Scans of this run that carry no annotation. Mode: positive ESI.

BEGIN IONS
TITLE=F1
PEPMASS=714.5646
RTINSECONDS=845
233.2274 5
245.2269 4
250.2536 9
262.2537 100
263.2569 16
272.2590 4
280.2626 10
516.4747 11
517.4778 5
534.4856 6
END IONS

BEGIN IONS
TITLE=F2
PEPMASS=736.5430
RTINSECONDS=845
184.0742 7
185.0799 2
342.2809 3
482.3032 2
554.5054 2
555.5145 1
574.4786 1
602.4880 1
627.4551 2
736.5331 100
END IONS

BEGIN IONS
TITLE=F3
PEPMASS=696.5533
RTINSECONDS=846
184.0717 15
233.2297 6
250.2562 10
262.2531 100
263.2585 23
272.2620 6
280.2539 6
516.4753 13
518.4956 7
534.4970 6
END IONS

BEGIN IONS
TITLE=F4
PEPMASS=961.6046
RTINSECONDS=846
164.0911 28
681.3347 85
682.3721 41
683.3574 100
684.3575 34
736.5123 45
737.5926 28
799.5400 55
END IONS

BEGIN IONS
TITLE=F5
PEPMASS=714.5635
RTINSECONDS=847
233.2273 4
250.2542 10
262.2539 100
263.2571 19
272.2589 5
280.2644 12
516.4764 13
517.4787 4
534.4872 8
535.4911 4
END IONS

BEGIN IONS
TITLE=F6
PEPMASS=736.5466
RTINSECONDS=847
184.0757 71
185.0744 36
320.2552 37
482.3095 100
556.4733 35
574.4781 45
END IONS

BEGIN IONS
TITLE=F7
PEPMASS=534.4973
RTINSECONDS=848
105.0692 4
237.1161 6
250.2540 17
262.2560 100
263.2590 29
280.2624 10
281.2793 5
282.2853 4
363.2862 4
END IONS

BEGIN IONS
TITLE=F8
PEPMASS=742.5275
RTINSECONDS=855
184.0737 37
262.2570 100
263.2572 16
272.2637 13
280.2649 14
414.2159 26
516.4780 20
738.5404 26
739.5417 36
740.5426 13
END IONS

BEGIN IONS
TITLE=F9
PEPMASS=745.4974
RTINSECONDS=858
95.0896 17
184.0730 100
185.0773 14
237.2216 14
311.2583 17
491.2598 96
492.2651 35
495.2937 54
496.2955 15
550.5251 25
END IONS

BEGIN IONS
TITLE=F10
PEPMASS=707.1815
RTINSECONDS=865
184.0764 47
223.0643 54
225.0593 48
299.0632 58
355.0702 61
356.0687 57
357.0710 100
359.0313 58
361.0267 64
597.4860 76
END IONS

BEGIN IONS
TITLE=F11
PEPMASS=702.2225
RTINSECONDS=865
167.0573 20
184.0751 100
223.0652 56
225.0443 22
285.0084 26
299.0639 51
355.0703 88
356.0728 33
359.0301 58
371.1003 21
END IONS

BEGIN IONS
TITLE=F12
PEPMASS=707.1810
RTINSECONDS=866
223.0670 62
225.0449 35
287.0097 36
299.0637 75
301.0614 49
355.0712 65
356.0726 53
357.0687 100
359.0292 40
361.0304 49
END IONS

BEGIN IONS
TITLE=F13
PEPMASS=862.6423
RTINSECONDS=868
252.2704 11
256.2699 3
264.2704 100
265.2730 20
282.2801 13
502.5002 7
520.5081 38
521.5135 12
844.6128 7
845.6216 3
END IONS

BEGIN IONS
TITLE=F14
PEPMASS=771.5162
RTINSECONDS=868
115.0434 10
184.0744 55
195.0026 10
309.2420 15
313.2717 21
493.1612 10
493.2771 100
494.2823 17
519.2877 62
520.2952 23
END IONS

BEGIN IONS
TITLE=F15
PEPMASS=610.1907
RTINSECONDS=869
167.0569 36
221.0863 14
239.0955 71
240.0968 17
241.0866 16
285.0111 61
299.0616 66
355.0712 100
356.0683 50
418.9871 23
END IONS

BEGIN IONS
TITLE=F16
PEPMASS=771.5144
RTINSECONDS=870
184.0736 7
309.2435 12
335.2605 6
491.2624 9
493.2767 100
494.2816 29
495.2784 6
519.2925 51
520.2939 13
521.3045 8
END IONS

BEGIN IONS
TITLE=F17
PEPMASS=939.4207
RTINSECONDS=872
491.2521 11
493.2750 14
519.2982 5
521.3148 5
771.4939 100
772.5082 48
773.5115 23
END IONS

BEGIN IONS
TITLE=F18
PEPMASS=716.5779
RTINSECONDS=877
121.1014 8
247.2423 10
262.2540 8
264.2672 9
272.2495 12
282.2802 32
313.2759 10
536.5035 100
537.5087 28
554.5088 18
END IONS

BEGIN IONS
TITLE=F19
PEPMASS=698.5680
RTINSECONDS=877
184.0756 24
250.2532 6
256.2623 3
262.2535 100
263.2586 18
264.2736 3
280.2634 18
518.5051 5
575.4933 3
680.5365 3
END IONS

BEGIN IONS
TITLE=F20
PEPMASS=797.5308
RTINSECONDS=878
184.0750 4
185.0410 2
335.2591 6
336.2650 3
497.3100 2
519.2934 36
520.2963 14
521.2972 3
658.5211 2
797.5189 100
END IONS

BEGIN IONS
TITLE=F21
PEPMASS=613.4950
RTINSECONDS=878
109.0999 78
121.1024 45
149.1308 35
187.1480 36
259.2058 43
261.2220 59
335.2589 100
337.2739 44
355.0681 49
595.4714 64
END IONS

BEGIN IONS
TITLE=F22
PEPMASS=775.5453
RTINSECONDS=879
121.1015 11
145.1070 9
184.0717 11
261.2241 21
335.2578 100
336.2603 24
337.2720 17
369.2408 9
387.2512 12
613.4861 15
END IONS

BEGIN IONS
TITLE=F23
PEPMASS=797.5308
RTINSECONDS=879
243.0838 2
261.2224 3
335.2597 12
336.2651 4
497.3065 5
519.2928 100
520.2975 29
521.2970 5
END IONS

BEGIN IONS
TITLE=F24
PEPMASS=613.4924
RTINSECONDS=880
133.1024 41
135.1180 42
149.1350 34
161.1345 33
173.1343 42
259.2060 40
261.2222 64
335.2592 100
337.2737 48
595.4692 52
END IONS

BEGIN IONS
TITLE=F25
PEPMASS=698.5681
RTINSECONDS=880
184.0757 6
250.2556 7
256.2631 4
262.2545 100
263.2573 19
264.2621 3
280.2637 18
500.4832 4
518.4940 7
519.4973 3
END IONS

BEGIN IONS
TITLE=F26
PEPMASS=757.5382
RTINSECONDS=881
109.1023 10
133.1013 11
135.1177 13
145.1042 11
159.1155 12
161.1336 11
184.0744 100
199.1471 11
261.2219 18
335.2595 28
END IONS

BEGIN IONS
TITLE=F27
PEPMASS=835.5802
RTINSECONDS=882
109.1032 9
135.1186 9
159.1172 10
259.2039 17
261.2203 29
335.2585 100
336.2604 21
337.2744 15
595.4742 11
613.4758 10
END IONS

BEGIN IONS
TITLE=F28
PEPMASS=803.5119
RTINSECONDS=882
184.0734 32
335.2589 53
336.2584 11
497.3108 35
520.2928 22
521.2980 11
522.2968 13
799.5286 61
800.5298 100
801.5286 22
END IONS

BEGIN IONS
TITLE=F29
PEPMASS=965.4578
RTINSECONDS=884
519.2906 11
520.2946 6
636.4401 4
797.5174 100
798.3887 5
798.5203 45
799.3976 3
799.5229 18
END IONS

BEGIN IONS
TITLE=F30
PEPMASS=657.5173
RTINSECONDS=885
125.0199 7
285.8238 5
293.1084 4
375.2534 18
376.2506 8
401.2043 4
401.2676 100
402.2719 35
403.2646 4
597.4814 4
END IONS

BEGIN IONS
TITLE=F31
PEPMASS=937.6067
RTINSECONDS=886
137.1363 27
305.9851 21
519.2852 24
657.5007 21
659.3582 100
660.3719 30
681.3339 22
682.3460 32
797.5194 64
798.5305 39
END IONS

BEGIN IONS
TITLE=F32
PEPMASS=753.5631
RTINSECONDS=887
95.0850 12
109.1017 14
261.2230 40
313.2723 100
314.2772 27
335.2574 45
709.3894 36
710.3800 18
711.3767 32
712.3851 21
END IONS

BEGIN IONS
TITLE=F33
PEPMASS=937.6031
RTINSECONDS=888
314.2813 11
335.2551 20
365.1034 13
659.3555 100
660.3643 35
661.3698 13
681.3446 79
682.3516 36
775.5325 30
776.5280 20
END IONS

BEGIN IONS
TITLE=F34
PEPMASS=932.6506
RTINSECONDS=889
261.2213 31
262.2259 9
313.2743 100
314.2766 27
335.2603 86
336.2617 18
573.4858 25
574.4957 7
591.5004 10
681.3395 12
END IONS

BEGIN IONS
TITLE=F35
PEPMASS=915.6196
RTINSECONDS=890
261.2246 32
262.2191 10
313.2737 100
314.2776 25
317.2477 12
335.2586 93
336.2647 22
497.3130 13
573.4844 25
574.4933 14
END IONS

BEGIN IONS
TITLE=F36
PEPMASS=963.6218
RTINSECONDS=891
313.2766 44
335.2568 32
683.3636 100
684.3718 39
END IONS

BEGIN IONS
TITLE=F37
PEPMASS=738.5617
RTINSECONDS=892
135.0873 5
144.0996 5
239.2426 5
261.2240 7
313.2742 5
327.2446 7
387.2503 5
597.4794 6
625.4383 13
738.5535 100
END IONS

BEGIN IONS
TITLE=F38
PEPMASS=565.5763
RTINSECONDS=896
281.2950 12
282.2807 100
283.2858 19
284.2946 10
299.3018 14
309.3278 9
310.3084 80
311.3119 13
327.3367 12
328.3405 8
END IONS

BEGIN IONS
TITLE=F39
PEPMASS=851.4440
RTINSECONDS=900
147.0673 3
401.2658 48
402.2670 18
419.1616 3
683.4059 4
683.4405 5
683.5215 100
684.5230 33
685.5218 8
END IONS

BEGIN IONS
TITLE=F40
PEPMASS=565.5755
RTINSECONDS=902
281.2937 13
282.2798 100
283.2829 17
299.3069 16
300.3118 3
309.3260 11
310.3110 93
311.3130 17
327.3381 12
328.3447 3
END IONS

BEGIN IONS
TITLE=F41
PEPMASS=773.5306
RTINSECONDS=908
184.0733 100
185.0782 37
312.2615 31
342.2859 31
493.2689 30
494.2706 33
495.2921 73
496.2989 38
519.2894 82
521.3077 26
END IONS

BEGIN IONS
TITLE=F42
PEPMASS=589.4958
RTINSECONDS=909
109.1023 7
149.1334 8
261.2209 10
311.2509 10
335.2617 6
558.0070 14
559.0093 10
571.4633 6
587.4489 13
587.5458 100
END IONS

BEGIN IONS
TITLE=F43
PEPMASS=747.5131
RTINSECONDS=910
184.0753 12
313.2634 8
335.2661 10
491.2600 44
492.2751 14
497.3080 22
575.5027 16
709.3802 100
710.3754 15
745.4695 10
END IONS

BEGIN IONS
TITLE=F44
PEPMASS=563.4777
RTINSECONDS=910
281.2939 16
282.2809 95
283.2818 16
299.3069 22
307.2280 8
309.3257 16
310.3112 100
311.3156 16
313.2723 12
327.3347 14
END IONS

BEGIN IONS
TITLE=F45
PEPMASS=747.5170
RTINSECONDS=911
184.0740 7
307.2243 10
314.2778 7
491.2611 100
492.2651 27
493.2634 7
497.3046 57
498.3097 12
709.3784 52
710.3780 10
END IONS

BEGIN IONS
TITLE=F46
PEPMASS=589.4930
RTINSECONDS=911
123.1190 20
147.1190 15
261.2246 33
262.2248 20
311.2604 51
335.2603 31
497.4311 17
515.4434 17
572.4744 16
587.5441 100
END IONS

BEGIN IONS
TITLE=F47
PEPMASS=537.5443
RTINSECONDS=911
253.0406 3
281.2940 9
282.2798 100
283.2821 18
299.3073 14
300.3090 4
END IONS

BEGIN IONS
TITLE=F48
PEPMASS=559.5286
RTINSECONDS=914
215.1817 5
334.2404 5
557.4359 5
559.5212 100
END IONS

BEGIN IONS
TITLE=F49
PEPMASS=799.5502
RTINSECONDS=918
81.0700 12
133.0808 10
184.0739 33
243.0877 14
519.2416 15
519.2892 100
520.2952 51
521.3065 77
522.3026 42
523.3141 19
END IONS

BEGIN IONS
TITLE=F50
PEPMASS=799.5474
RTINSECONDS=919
97.0308 4
127.0421 4
185.0412 5
335.2580 8
337.2684 8
338.2862 4
519.2921 99
520.2901 19
521.3062 100
522.3120 27
END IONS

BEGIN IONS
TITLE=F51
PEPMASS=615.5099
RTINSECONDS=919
119.0861 41
133.1027 47
135.1160 35
161.1325 48
261.2227 53
335.2589 69
337.2761 100
339.2892 38
523.4535 33
597.4852 56
END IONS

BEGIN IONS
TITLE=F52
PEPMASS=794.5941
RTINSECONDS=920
184.0737 14
243.2125 17
261.2225 24
263.2356 20
335.2595 81
336.2605 19
337.2755 100
338.2782 32
519.2957 22
597.4875 23
END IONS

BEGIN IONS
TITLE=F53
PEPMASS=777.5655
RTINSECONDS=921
121.1030 13
149.1348 16
184.0729 23
261.2253 16
303.2277 16
335.2576 64
336.2616 14
337.2745 100
338.2736 22
615.4976 16
END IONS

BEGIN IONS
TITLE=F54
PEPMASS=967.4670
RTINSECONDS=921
499.3283 4
519.2916 11
520.2869 4
521.3104 9
799.4049 3
799.5353 100
800.4759 5
800.5359 55
801.5335 18
END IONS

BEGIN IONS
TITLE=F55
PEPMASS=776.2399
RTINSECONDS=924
167.0587 22
223.0647 34
285.0131 26
299.0610 63
300.0641 29
355.0691 100
359.0236 57
360.0318 22
371.1063 22
372.1046 22
END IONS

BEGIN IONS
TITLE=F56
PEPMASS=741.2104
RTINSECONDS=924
167.0555 38
225.0430 15
239.0932 27
281.0515 18
299.0627 100
300.0633 23
344.9767 15
355.0730 13
359.0283 42
360.0283 16
END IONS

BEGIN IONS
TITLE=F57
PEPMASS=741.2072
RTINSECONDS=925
167.0570 37
225.0444 27
239.0967 34
281.0538 12
299.0625 100
300.0621 25
344.9792 15
355.0736 17
359.0288 43
415.0370 21
END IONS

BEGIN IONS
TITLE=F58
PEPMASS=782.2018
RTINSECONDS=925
184.0748 100
185.0769 7
223.0666 6
299.0656 4
301.0592 7
355.0674 8
356.0752 8
357.0685 15
358.0695 8
361.0288 6
END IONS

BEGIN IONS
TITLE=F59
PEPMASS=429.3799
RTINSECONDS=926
137.0979 12
149.0967 21
163.1165 21
165.0919 100
175.1096 14
177.0951 12
191.1061 27
201.1264 11
205.1243 35
429.3793 9
END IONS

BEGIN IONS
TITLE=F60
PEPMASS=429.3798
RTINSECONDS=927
135.0810 9
149.0967 16
163.1143 15
165.0918 100
175.1143 7
177.0908 22
191.1074 28
205.1231 25
219.1388 12
233.1573 7
END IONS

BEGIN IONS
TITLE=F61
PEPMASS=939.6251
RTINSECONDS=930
177.1141 22
337.2762 32
493.2504 22
659.3708 100
660.3775 26
683.3677 48
END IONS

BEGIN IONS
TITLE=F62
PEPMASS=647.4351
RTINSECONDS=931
184.0605 34
309.1048 39
423.1666 45
441.3016 36
479.2346 100
480.2329 92
535.2999 91
536.3045 55
591.3494 52
592.3522 40
END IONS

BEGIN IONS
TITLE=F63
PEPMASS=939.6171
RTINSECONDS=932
183.0678 1
337.2746 1
347.1013 1
659.3596 4
660.3792 1
683.3607 7
684.3808 2
685.3426 1
777.5573 1
939.6030 100
END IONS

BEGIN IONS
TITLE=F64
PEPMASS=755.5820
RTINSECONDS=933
85.0300 9
107.0878 10
184.0735 11
263.2357 9
313.2753 100
314.2789 22
337.2741 59
338.2774 13
575.5021 10
711.3791 10
END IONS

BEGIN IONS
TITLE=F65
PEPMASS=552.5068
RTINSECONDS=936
107.0878 4
122.1016 5
123.1196 5
147.1243 5
245.2147 5
250.2519 16
251.2560 7
262.2527 100
263.2585 12
280.2643 19
END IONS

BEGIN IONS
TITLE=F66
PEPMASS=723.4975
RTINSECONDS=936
148.9975 42
495.2627 100
496.2686 33
551.3238 87
552.3328 41
597.4946 25
607.3878 61
608.3882 28
685.4376 99
686.4452 31
END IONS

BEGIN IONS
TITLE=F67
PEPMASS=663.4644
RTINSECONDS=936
383.1398 12
439.2031 43
440.2046 13
495.2645 100
496.2700 28
497.2724 5
551.3284 46
552.3279 15
607.3895 16
608.3948 11
END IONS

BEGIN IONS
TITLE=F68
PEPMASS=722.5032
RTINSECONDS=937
148.9994 32
439.1956 21
495.2659 100
496.2791 26
551.3308 91
552.3331 28
607.3898 90
608.3934 29
663.4537 38
685.4362 35
END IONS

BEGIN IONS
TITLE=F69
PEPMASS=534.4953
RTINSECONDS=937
79.0574 7
109.1051 8
250.2661 11
262.2544 27
263.2505 12
280.2657 10
281.2911 10
282.2790 100
283.2805 7
299.3059 38
END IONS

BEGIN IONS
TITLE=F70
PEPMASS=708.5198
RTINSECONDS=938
134.9841 27
495.2642 79
496.2737 25
551.3285 100
552.3316 29
597.4882 18
607.3943 65
608.3987 21
663.4670 37
664.4496 19
END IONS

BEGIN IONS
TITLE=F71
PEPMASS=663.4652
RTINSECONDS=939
383.1409 10
439.2022 38
440.2078 10
495.2652 100
496.2689 31
497.2722 5
551.3276 51
552.3315 20
607.3898 21
608.3926 9
END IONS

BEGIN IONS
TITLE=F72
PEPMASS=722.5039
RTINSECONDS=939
439.1996 20
495.2644 100
496.2685 32
551.3283 97
552.3317 40
607.3913 65
608.3900 34
663.4511 37
664.4589 20
685.4349 34
END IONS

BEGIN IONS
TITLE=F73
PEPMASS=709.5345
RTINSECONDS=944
134.9807 15
439.2025 27
495.2639 89
496.2695 43
551.3265 100
552.3321 36
607.3891 72
608.3943 29
663.4528 35
664.4552 16
END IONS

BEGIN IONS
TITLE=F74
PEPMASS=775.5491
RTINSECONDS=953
272.1381 19
283.1122 22
331.2102 19
342.2708 19
343.0804 19
343.2894 27
495.2937 100
496.2690 22
496.3047 25
521.3051 42
END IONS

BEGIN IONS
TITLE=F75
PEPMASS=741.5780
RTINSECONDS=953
175.1335 66
179.1101 39
225.0764 34
233.1861 32
261.0534 32
304.2653 40
305.2604 35
306.2772 100
571.4606 41
629.4772 49
END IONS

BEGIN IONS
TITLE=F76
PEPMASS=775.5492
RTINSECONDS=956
95.0872 6
117.0938 7
175.1370 6
299.0634 10
335.2665 14
355.0686 7
497.3090 100
498.3078 28
519.2906 70
520.2988 23
END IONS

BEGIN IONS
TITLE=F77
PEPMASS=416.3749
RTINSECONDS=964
122.0734 5
123.0821 5
135.0838 4
150.0696 26
151.0763 100
152.0828 21
164.0790 4
177.0930 5
191.1080 31
205.1267 6
END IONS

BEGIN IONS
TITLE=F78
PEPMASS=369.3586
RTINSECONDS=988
95.0866 28
105.0707 41
107.0872 34
109.1017 40
119.0872 33
133.1032 26
135.1169 36
147.1177 100
161.1334 68
175.1489 37
END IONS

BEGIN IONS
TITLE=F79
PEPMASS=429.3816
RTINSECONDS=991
137.0970 9
149.0979 13
163.1139 9
164.0847 7
165.0920 100
166.0972 7
177.0931 19
191.1078 16
205.1254 14
219.1404 10
END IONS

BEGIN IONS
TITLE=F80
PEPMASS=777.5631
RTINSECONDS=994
81.0713 15
97.1001 18
144.9814 15
184.0735 15
331.2697 18
497.3133 100
498.3048 27
521.2132 17
521.3007 17
522.3139 16
END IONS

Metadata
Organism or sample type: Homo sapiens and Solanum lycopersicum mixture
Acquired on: maXis
Preparation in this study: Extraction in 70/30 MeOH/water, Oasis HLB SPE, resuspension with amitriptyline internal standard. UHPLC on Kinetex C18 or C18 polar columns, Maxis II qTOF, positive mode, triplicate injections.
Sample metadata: material: mixture of human serum (NIST SRM 1950), human fecal extracts and tomato seedling extract; serum percent: 75; extract: 70/30 methanol/water, SPE Oasis HLB
Project: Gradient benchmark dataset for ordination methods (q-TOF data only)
